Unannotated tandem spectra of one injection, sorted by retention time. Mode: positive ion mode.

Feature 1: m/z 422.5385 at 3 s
131.0011:100 149.0114:84 167.0210:30 297.4866:24 327.4993:24 328.4972:22

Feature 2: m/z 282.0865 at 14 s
143.0177:96 153.0385:26 155.0182:70 161.0287:100 173.0283:94 183.0495:32 185.0289:61 192.0552:35 203.0397:57 221.0496:30

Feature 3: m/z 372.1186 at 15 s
147.0385:29 155.0168:16 162.0426:19 173.0288:26 174.0428:17 183.0498:47 185.0294:19 192.0547:100 193.0534:15 203.0396:23

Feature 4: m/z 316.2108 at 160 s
102.0907:24 105.0328:43 123.1149:13 130.9948:5 149.0144:6 149.0590:100 150.0623:18 167.0230:6

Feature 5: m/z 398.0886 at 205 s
139.0367:7 149.0168:4 218.0435:11 230.0445:100 231.0469:19 398.0863:24

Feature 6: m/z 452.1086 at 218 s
183.0444:5 219.0127:8 237.0287:15 255.0658:5 303.0491:100 304.0546:16 325.0597:12 365.0745:11 377.0182:13 395.0297:14

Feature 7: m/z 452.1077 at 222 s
201.0071:6 219.0175:10 237.0274:15 261.0336:7 303.0491:100 304.0521:25 325.0555:17 365.0716:9 377.0159:8 395.0318:11

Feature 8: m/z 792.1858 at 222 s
127.0373:8 303.0487:91 304.0518:15 325.0591:11 331.0988:10 365.0736:8 383.0851:21 491.1061:28 493.1517:100 494.1583:15

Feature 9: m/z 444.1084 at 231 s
123.0435:40 139.0366:22 153.0174:14 201.0031:11 219.0157:18 237.0273:21 287.0539:100 288.0571:19 317.0589:24 379.0322:11

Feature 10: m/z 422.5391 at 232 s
112.9915:17 131.0020:52 149.0118:100 167.0219:25 331.9536:12 373.9760:13 393.9706:18 415.9731:13

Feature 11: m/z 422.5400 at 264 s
131.0022:100 145.0485:18 149.0113:66 167.0226:66 333.0646:32

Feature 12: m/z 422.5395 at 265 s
98.9751:18 112.9912:15 131.0008:93 149.0108:100 167.0224:20 413.9731:15

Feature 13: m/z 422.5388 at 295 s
131.0017:100 149.0083:100 167.0235:37 393.9752:29 395.9650:14 415.9719:15

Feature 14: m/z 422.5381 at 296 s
131.0010:89 149.0103:100 167.0224:33 289.9413:12 351.9576:15 393.9717:14 415.9718:13

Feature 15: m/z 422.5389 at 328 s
98.9755:16 131.0006:80 149.0114:100 167.0246:28 333.9458:18 351.9564:19 393.9680:20

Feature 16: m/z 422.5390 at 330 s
98.9728:22 131.0013:90 149.0108:100 167.0192:46 413.9779:16

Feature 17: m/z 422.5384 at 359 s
112.9925:27 131.0015:100 149.0090:62 167.0222:21 393.9680:24 413.9814:23

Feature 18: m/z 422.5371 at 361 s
98.9720:23 112.9895:28 130.9977:92 149.0104:100 167.0231:69

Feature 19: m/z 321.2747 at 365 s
127.0730:4 139.0696:5 149.0117:2 209.1501:100 210.1534:12 321.2750:12

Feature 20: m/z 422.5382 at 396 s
112.9925:17 131.0011:100 149.0098:72 167.0208:23

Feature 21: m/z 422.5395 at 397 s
98.9756:26 131.0006:100 149.0098:93 167.0212:27 278.9941:19 393.9752:20 413.9774:21

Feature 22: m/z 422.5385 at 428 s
112.9904:35 131.0006:100 149.0108:98 167.0220:56

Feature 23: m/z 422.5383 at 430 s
112.9939:21 131.0013:100 149.0119:80 151.0119:34 167.0216:77

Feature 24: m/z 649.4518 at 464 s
337.0651:2 337.1027:26 338.1055:3 649.4491:100

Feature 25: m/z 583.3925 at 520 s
583.3923:100

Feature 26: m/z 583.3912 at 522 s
347.6379:5 583.3900:100

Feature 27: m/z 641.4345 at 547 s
186.1253:5 389.2522:5 447.2896:5 563.3781:4 641.4337:100

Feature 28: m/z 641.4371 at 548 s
641.4358:100 641.9363:78

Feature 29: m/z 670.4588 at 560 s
117.0904:5 622.0274:5 670.4565:100

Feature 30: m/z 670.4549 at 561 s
389.2577:5 622.0263:8 670.4552:100

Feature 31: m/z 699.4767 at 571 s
337.1002:6 447.2910:6 699.4761:100

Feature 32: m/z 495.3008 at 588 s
494.4973:1 494.5663:16 495.2045:2 495.2992:100 495.5687:8

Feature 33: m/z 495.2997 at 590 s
494.5666:100 495.2990:35 495.5680:47

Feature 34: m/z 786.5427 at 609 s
184.0754:5 203.0505:4 389.2483:3 447.2938:3 786.5389:100

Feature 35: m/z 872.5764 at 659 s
87.0449:3 190.8997:10 200.1222:4 203.0533:8 365.1111:4 365.1386:4 533.3248:3 649.4100:4 765.4984:4 872.5765:100

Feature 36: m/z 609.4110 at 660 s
190.9000:7 203.0518:13 496.3400:6 505.3297:5 609.4111:100

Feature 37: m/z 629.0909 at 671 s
190.9006:9 284.8115:5 337.1108:4 409.2648:5 467.3014:5 585.5300:4 629.0947:100

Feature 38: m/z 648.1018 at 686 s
175.1324:4 337.1029:34 338.1055:6 389.2521:5 409.2661:7 447.2996:7 648.1053:100

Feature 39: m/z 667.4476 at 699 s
99.0798:5 423.2535:5 452.2855:6 612.3923:5 651.4219:5 651.7621:11 667.4468:100

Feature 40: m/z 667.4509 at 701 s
135.0011:6 417.2344:4 423.2688:4 481.8054:5 533.3428:4 649.4207:4 651.4348:9 651.7656:5 652.0958:4 667.4447:100

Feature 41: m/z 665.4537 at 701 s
135.0014:43 158.9636:100 409.2722:46 417.2423:42 533.3277:60 663.4659:47

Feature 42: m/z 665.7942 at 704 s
87.0440:79 132.9863:56 158.9625:54 365.0995:60 438.2836:59 447.2852:49 452.2829:63 475.2939:56 651.7682:100 652.0914:53

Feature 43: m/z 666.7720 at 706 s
87.0434:6 190.9016:6 417.2368:6 423.7649:6 438.2823:7 447.2960:7 452.2816:6 621.4105:7 651.4387:8 666.7721:100

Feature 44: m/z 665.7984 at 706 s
135.0024:64 158.9629:77 337.1071:39 365.2285:40 447.2918:75 475.2877:41 525.3521:41 563.3709:47 651.4304:100 651.7628:74

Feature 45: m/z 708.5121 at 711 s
203.0524:33 439.2043:12 495.2667:73 496.2713:20 551.3276:100 552.3316:33 607.3898:93 608.3926:63 663.4540:92 664.4564:54

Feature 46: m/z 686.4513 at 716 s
200.1191:3 452.2890:3 452.7815:3 533.3264:5 591.3744:3 670.7811:4 671.1171:4 671.4442:5 683.4332:3 686.4503:100

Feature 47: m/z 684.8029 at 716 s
132.9830:53 176.0647:73 423.2698:69 481.3111:64 481.8046:61 510.3258:52 539.3410:62 671.1107:100 671.4623:54

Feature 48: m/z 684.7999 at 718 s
365.7216:50 394.2444:52 423.2629:100 452.2856:78 475.2880:66 510.3324:56 533.3371:62 591.3690:89 649.4137:77 671.1156:88

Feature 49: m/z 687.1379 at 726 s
438.2900:6 685.4431:27 687.1352:100

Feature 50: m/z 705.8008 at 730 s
135.0006:6 158.9628:6 203.0511:12 365.1341:8 481.8037:5 510.3326:7 690.1178:7 690.4603:9 690.8000:6 705.7984:100

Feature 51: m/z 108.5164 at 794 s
57.9374:50 88.0029:26 97.0095:100 99.9484:60 101.9502:67 102.9554:30 106.0161:27

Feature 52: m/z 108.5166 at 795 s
57.9363:100 87.0043:80 88.0042:38 97.0080:53 97.9528:24 99.9475:40 101.9449:32 106.0145:85

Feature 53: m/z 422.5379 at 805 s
131.0017:84 149.0102:100 167.0216:28 297.4865:21 307.4875:22 317.4893:18 318.4950:27 347.5054:16 376.5086:21

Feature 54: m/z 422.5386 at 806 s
118.9999:16 130.9999:100 149.0111:85 167.0226:52 206.9015:20 247.9086:23 267.8972:16 311.9190:17 317.9976:16 393.9670:31

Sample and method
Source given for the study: food fermentation metagenome
Mass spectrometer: maXis
Study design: Untargeted LC-MS/MS metabolomics of commercial and homemade fermented beverages and related liquid foods (beer, wine, kombucha, spirits, kefir and others) from the Global FoodOmics project. Samples differ by product type and there is no experimental intervention.
Preparation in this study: Ethanol extraction of fermented liquids; C18 reversed-phase UHPLC, Bruker maXis Impact, positive polarity LC-MS/MS.
This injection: setting: beverage; extract: ethanol; method: C18 RP-UHPLC, positive mode, maXis Impact; food ontology: kombucha; material: beverage_nondairy_fermented_tea_flavored
Project: GFOP - Food - Plate3 fermentedLQ
